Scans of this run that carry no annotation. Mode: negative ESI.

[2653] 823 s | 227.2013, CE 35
(227.2021 100),(190.7985 6),(89.9018 6),(71.9474 6)

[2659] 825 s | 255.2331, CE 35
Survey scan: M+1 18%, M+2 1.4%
(255.2332 100),(91.0781 1),(107.2314 1),(68.2549 1),(137.4854 1),(67.3887 1)

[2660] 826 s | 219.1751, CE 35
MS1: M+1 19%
(219.1758 100),(201.1131 11),(87.0077 7),(201.0766 5)

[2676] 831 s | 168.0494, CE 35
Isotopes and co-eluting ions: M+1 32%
(168.0490 100),(81.9523 45),(125.0964 11),(81.9605 9),(153.0069 7),(91.0782 7),(71.9751 6)

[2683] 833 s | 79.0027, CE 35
(60.9920 100)

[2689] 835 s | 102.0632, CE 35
(102.0632 100),(60.9920 48),(91.0779 9),(57.0335 7)

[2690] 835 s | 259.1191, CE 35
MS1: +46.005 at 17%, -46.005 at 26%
(87.0080 100),(91.0788 79),(85.0287 69),(98.1231 61),(116.1581 58),(59.9515 57)

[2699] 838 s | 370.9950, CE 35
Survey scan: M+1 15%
(60.9920 100)

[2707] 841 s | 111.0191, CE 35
(111.0191 100),(51.6735 6),(63.9347 5),(50.8466 5),(67.3211 5),(52.8413 4),(57.2871 4)

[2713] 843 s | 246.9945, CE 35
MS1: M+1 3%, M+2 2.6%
(60.9920 100)

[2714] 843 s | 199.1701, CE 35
(199.1700 100),(128.9962 32),(68.9947 10),(58.9927 9),(154.9590 7),(91.0791 6),(149.0383 5),(87.0079 5),(69.9760 4)

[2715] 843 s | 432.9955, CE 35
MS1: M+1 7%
(60.9920 100),(91.0759 4)

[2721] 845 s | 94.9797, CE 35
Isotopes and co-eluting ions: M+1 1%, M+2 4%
(76.9689 100),(94.9796 30)

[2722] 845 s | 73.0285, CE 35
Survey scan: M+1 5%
(73.0284 100),(57.7318 2),(55.3000 2),(54.1538 2),(70.4656 2)

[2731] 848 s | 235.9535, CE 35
(61.9873 100),(217.1084 12),(91.0794 11),(221.1500 9),(131.9784 8),(66.0435 8)

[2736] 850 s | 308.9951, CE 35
(60.9920 100)

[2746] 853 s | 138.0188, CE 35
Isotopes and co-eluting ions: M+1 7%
(138.0188 100),(111.9364 37),(108.0206 28),(94.9798 13),(94.9921 12),(61.0283 6),(79.9564 6),(93.9167 6),(54.8911 5)

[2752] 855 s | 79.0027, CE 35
(60.9920 100)

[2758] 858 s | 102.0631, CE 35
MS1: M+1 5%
(102.0632 100),(60.9921 71),(100.0276 4),(73.0286 4)

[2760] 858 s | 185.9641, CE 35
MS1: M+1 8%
(60.9920 100),(91.0771 94),(61.9954 72),(184.0393 66),(54.0105 65),(75.9873 61),(57.9821 58),(66.9198 54)

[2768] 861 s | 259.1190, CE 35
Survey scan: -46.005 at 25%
(87.0077 100),(91.0777 66),(113.0600 40),(139.0761 36),(205.0020 33),(86.0355 31)

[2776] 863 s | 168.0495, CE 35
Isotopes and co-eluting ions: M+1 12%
(168.0487 100),(81.9520 36),(150.9373 10),(91.0776 9),(125.0965 9),(150.1929 8),(50.9328 8),(146.9046 8),(69.8790 7)

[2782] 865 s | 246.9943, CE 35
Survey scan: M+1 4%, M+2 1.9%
(60.9920 100)

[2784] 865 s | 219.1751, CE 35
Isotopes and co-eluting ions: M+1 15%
(219.1753 100),(201.1129 8),(91.0769 6),(201.0636 5),(93.0671 5),(87.0076 4),(57.0333 4)

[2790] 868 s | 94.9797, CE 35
(76.9690 100),(94.9797 31)

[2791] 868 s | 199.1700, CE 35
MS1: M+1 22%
(199.1699 100),(128.9960 45),(58.9929 12),(68.9948 11),(146.9868 6),(72.9823 5),(55.0051 4)

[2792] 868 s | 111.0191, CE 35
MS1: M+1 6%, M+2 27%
(111.0190 100),(106.2833 6),(72.3702 5)

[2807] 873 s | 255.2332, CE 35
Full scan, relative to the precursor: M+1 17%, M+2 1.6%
(255.2332 100),(150.0953 1),(81.8922 1),(91.0766 1)

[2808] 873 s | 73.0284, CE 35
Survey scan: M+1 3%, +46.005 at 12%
(73.0284 100),(72.9921 2)

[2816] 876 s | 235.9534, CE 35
(61.9872 100),(91.0779 13),(83.4024 8),(145.8429 7),(118.8150 6),(53.6151 6),(107.2821 6),(72.7050 6)

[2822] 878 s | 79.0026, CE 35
(60.9920 100)

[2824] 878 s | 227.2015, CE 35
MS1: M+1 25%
(227.2020 100),(185.0950 8),(91.0797 7),(98.0550 7),(60.0821 7),(50.9018 6)

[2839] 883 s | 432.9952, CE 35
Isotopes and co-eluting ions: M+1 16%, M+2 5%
(60.9920 100),(91.0766 5)

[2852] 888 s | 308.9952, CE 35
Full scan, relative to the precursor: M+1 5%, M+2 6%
(60.9920 100)

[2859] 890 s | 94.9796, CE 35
(76.9690 100),(94.9797 34)

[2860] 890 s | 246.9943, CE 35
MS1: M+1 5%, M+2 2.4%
(60.9920 100)

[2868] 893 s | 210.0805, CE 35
(166.0539 100),(91.0783 7),(79.9564 6),(208.4151 6),(192.2622 5),(98.2098 5),(103.8430 5),(53.6056 5),(85.7612 4)

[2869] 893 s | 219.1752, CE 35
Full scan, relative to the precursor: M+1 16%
(219.1755 100),(91.0788 6),(193.0789 5),(87.0075 5),(130.1522 4)

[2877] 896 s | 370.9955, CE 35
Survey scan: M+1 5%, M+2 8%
(60.9920 100),(91.0754 4)

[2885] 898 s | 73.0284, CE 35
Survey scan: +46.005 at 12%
(73.0284 100),(65.5041 2),(51.5492 2),(51.5517 2)

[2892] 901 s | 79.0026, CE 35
(60.9920 100)

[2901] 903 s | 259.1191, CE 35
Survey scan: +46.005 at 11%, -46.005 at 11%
(91.0778 100),(163.1968 61),(133.0864 53),(87.0079 52)

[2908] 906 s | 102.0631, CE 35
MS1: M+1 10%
(102.0631 100),(60.9920 48),(59.0238 6),(73.0286 4),(57.0333 4)

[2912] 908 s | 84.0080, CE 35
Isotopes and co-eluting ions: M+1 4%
(84.0079 100),(73.3611 81),(65.1451 79),(58.3582 78),(53.8698 75),(58.2398 73)

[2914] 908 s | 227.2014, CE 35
(227.2018 100),(91.0769 8),(78.0049 6)

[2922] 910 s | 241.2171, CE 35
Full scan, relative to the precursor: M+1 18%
(241.2173 100),(91.0796 17),(103.9909 17),(165.8176 16),(197.1560 15),(87.0078 14),(73.9623 12)

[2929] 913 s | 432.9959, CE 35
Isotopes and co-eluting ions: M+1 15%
(60.9920 100)

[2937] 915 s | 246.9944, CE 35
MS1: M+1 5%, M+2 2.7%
(60.9920 100)

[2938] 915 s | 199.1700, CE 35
(199.1697 100),(128.9960 34),(58.9928 9),(68.9947 8),(154.9583 7),(146.9861 5),(84.9539 4),(57.9655 4)

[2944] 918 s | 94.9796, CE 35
(76.9690 100),(94.9796 35)

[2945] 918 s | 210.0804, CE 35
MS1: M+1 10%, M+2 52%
(166.0540 100),(79.9561 6),(164.4083 6),(73.0893 6),(53.3654 5),(71.7682 4)

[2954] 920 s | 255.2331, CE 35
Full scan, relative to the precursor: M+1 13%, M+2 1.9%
(255.2333 100),(74.4771 2),(98.2776 1),(174.5648 1),(84.2354 1),(201.2231 1),(60.0968 1),(113.4603 1),(52.9808 1)

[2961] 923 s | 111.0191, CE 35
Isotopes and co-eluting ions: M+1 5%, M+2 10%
(111.0190 100),(100.0797 6),(70.5284 6),(63.1157 6),(102.5935 5),(73.5847 5),(79.4243 5)

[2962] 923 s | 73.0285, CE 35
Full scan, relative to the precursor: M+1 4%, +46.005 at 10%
(73.0284 100),(64.5635 2),(66.7172 2),(53.8496 1)

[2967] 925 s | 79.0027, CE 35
(60.9920 100)

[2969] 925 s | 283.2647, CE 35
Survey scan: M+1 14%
(283.2648 100),(91.0768 15),(155.2190 10),(163.2482 10),(163.2620 9),(165.4677 9),(75.7701 8),(53.3202 7)

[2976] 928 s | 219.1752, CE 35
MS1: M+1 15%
(219.1751 100),(91.0762 10),(87.0075 9),(57.0334 8),(201.1129 6),(158.0280 5),(175.0060 5),(119.9472 5),(87.0732 5)

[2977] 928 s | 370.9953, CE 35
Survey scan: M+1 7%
(60.9920 100),(91.0789 4)

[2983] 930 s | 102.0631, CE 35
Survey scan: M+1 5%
(102.0632 100),(60.9920 59),(57.0334 9),(59.0127 5)

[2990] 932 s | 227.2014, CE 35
(227.2017 100),(91.0794 14),(76.2300 7),(123.7345 7),(104.2820 7),(74.7005 6)

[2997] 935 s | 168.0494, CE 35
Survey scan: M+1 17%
(168.0486 100),(81.9521 34),(153.0050 10),(125.0966 10),(82.9601 9),(73.9158 8),(63.9364 7)

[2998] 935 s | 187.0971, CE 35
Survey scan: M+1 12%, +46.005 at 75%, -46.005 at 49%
(187.0976 100),(125.0968 95),(61.0417 88),(143.0707 85),(91.0795 79),(60.9920 77),(87.0074 69),(78.0606 61)

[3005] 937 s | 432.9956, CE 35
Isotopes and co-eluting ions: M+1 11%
(60.9920 100)

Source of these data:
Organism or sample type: Mus musculus
Acquired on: Thermo Q Exactive Orbitrap
Material: primary NK cells from spleen
Treatment: IL-2 and IL-15 stimulation
Dataset: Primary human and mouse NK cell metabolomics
